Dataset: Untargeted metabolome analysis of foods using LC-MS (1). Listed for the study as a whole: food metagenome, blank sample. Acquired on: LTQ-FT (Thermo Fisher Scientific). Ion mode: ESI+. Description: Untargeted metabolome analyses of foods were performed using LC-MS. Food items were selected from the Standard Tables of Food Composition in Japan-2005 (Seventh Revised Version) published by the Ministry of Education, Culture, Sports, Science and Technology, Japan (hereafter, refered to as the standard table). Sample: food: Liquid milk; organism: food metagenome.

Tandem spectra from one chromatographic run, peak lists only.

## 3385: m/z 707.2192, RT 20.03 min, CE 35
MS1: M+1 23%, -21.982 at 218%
353.031 = 23
365.311 = 100
366.171 = 75
690.325 = 16

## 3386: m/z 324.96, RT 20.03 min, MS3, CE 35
142.205 = 100

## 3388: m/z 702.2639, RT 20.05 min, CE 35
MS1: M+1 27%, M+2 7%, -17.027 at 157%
662.719 = 100

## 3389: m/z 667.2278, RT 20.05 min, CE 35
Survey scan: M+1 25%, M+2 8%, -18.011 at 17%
288.826 = 44
324.780 = 26
505.192 = 37
620.831 = 100
648.972 = 42

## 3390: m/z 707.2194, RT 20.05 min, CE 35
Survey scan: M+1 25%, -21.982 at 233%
365.177 = 100
366.244 = 64

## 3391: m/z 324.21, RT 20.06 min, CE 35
268.167 = 100

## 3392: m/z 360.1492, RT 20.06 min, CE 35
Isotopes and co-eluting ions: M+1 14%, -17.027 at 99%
276.195 = 10
325.836 = 11
343.305 = 16
343.930 = 100
353.257 = 23

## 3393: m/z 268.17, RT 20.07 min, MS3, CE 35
212.046 = 100
252.185 = 6

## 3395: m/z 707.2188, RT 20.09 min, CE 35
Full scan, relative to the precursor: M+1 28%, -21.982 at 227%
308.190 = 7
365.174 = 100
366.231 = 93

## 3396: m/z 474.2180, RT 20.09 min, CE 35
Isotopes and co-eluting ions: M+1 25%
162.923 = 29
288.834 = 5
307.013 = 8
324.924 = 100
343.022 = 53

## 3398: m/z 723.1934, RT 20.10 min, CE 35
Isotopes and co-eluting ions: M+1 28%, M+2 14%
351.333 = 75
381.341 = 100
562.168 = 45
714.079 = 23

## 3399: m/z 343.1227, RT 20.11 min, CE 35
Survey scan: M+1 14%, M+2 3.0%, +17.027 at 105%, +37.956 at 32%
260.244 = 5
325.839 = 100

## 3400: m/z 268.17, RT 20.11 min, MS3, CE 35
212.070 = 100
252.169 = 6

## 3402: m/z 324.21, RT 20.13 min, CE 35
268.248 = 100

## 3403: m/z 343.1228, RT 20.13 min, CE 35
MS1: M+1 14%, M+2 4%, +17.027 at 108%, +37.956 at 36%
162.856 = 5
164.186 = 5
316.965 = 4
325.881 = 100
327.221 = 8

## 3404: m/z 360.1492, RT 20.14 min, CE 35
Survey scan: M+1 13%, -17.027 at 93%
281.285 = 9
297.248 = 4
325.938 = 12
342.843 = 9
343.919 = 100
353.242 = 37

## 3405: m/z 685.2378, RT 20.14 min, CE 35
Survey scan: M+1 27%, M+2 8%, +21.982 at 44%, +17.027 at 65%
325.835 = 50
342.795 = 75
488.489 = 28
490.058 = 48
650.989 = 100
668.638 = 68

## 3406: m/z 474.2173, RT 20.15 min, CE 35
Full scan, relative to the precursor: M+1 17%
162.913 = 35
288.871 = 6
324.871 = 100
342.884 = 70
433.811 = 5
439.170 = 4
456.304 = 4

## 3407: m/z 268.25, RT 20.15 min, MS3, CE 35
212.145 = 100
252.138 = 6

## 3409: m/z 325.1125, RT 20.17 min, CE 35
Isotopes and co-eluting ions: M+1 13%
162.802 = 5
241.169 = 4
268.127 = 48
269.182 = 100
288.812 = 14
307.197 = 4

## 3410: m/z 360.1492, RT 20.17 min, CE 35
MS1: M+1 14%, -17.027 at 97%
270.924 = 14
281.163 = 17
325.993 = 28
343.972 = 100
353.208 = 52

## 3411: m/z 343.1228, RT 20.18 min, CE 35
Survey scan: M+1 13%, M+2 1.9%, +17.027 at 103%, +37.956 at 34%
181.054 = 12
184.101 = 6
309.160 = 8
326.079 = 100
327.257 = 16

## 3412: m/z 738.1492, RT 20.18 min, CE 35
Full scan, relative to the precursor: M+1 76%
395.906 = 9
456.124 = 100
492.180 = 5
678.968 = 7

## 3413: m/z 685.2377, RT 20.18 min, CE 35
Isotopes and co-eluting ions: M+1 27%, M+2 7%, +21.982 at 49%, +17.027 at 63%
310.100 = 68
324.973 = 36
388.274 = 65
535.509 = 40
591.208 = 49
609.047 = 100

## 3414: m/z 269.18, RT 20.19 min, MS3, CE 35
184.040 = 7
212.112 = 77
213.045 = 100
253.202 = 13

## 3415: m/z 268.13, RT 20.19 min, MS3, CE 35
183.823 = 17
212.007 = 100

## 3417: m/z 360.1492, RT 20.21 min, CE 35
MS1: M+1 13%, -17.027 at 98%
324.681 = 5
342.937 = 100

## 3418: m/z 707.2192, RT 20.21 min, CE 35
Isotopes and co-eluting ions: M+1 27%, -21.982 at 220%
365.201 = 100

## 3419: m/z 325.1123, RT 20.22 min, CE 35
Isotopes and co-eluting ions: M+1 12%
162.811 = 12
268.114 = 35
269.247 = 100
288.820 = 9

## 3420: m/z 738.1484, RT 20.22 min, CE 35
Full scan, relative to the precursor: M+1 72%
396.025 = 9
438.058 = 12
456.046 = 100
507.260 = 16
615.292 = 4
630.232 = 10
678.030 = 22
679.266 = 12
705.373 = 8
720.342 = 13

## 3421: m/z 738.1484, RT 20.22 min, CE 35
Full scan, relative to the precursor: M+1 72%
228.939 = 25
269.306 = 6
397.239 = 16
455.863 = 8
457.182 = 7
469.160 = 10
538.285 = 29
558.686 = 25
619.070 = 100
708.358 = 30

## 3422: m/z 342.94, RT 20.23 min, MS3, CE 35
162.859 = 33
325.005 = 100

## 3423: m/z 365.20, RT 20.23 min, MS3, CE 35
203.086 = 20
305.227 = 100
347.211 = 96

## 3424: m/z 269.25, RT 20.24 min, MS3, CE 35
212.031 = 27
213.151 = 100

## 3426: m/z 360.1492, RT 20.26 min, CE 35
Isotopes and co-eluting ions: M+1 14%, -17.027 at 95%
324.864 = 10
342.941 = 100

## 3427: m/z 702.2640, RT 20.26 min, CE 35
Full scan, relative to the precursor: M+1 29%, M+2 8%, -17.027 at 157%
207.221 = 18
510.177 = 25
607.561 = 29
642.213 = 100

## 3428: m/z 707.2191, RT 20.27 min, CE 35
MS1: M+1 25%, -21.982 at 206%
365.232 = 100
391.532 = 18

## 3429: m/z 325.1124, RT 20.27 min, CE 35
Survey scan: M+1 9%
162.808 = 9
212.090 = 5
268.149 = 81
269.216 = 100
289.075 = 5

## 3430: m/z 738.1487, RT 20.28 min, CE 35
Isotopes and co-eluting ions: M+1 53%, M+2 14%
378.930 = 6
397.215 = 4
438.014 = 15
456.089 = 100
618.997 = 16
678.109 = 7
679.009 = 19

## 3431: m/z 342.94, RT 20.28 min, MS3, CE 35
180.887 = 98
324.614 = 100

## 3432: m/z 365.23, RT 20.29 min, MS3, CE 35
185.095 = 12
201.243 = 6
202.850 = 11
275.188 = 24
305.047 = 100
347.302 = 92

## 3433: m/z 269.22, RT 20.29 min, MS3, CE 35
197.009 = 7
211.913 = 25
213.141 = 100

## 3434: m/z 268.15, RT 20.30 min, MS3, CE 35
212.149 = 100
252.014 = 7

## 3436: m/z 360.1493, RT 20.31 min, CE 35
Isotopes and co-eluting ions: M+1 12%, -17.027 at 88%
324.966 = 7
342.955 = 100

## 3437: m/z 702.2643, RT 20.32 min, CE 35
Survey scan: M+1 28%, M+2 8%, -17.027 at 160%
280.293 = 100
492.189 = 19
552.564 = 28

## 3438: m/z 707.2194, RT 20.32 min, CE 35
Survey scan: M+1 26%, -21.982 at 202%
365.236 = 100

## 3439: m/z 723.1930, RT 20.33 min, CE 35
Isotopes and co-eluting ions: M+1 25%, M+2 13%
381.144 = 100
631.110 = 17
710.118 = 20

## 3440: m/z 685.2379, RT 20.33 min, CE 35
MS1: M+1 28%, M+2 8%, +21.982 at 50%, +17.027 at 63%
342.130 = 100
343.135 = 27
394.790 = 25
430.117 = 34
487.907 = 92
566.064 = 85
588.886 = 36
613.945 = 19
625.983 = 79
640.057 = 53
667.036 = 24
667.843 = 70

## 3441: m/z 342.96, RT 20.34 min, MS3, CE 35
116.306 = 15
259.878 = 9
287.685 = 30
324.865 = 100

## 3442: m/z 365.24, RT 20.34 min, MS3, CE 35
203.066 = 14
245.284 = 6
305.053 = 100
347.224 = 71

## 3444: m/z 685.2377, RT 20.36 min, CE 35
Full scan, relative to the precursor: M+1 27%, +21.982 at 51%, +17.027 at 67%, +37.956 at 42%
343.077 = 73
463.216 = 65
479.958 = 80
504.782 = 29
543.138 = 100
612.856 = 56
636.428 = 33
666.690 = 46
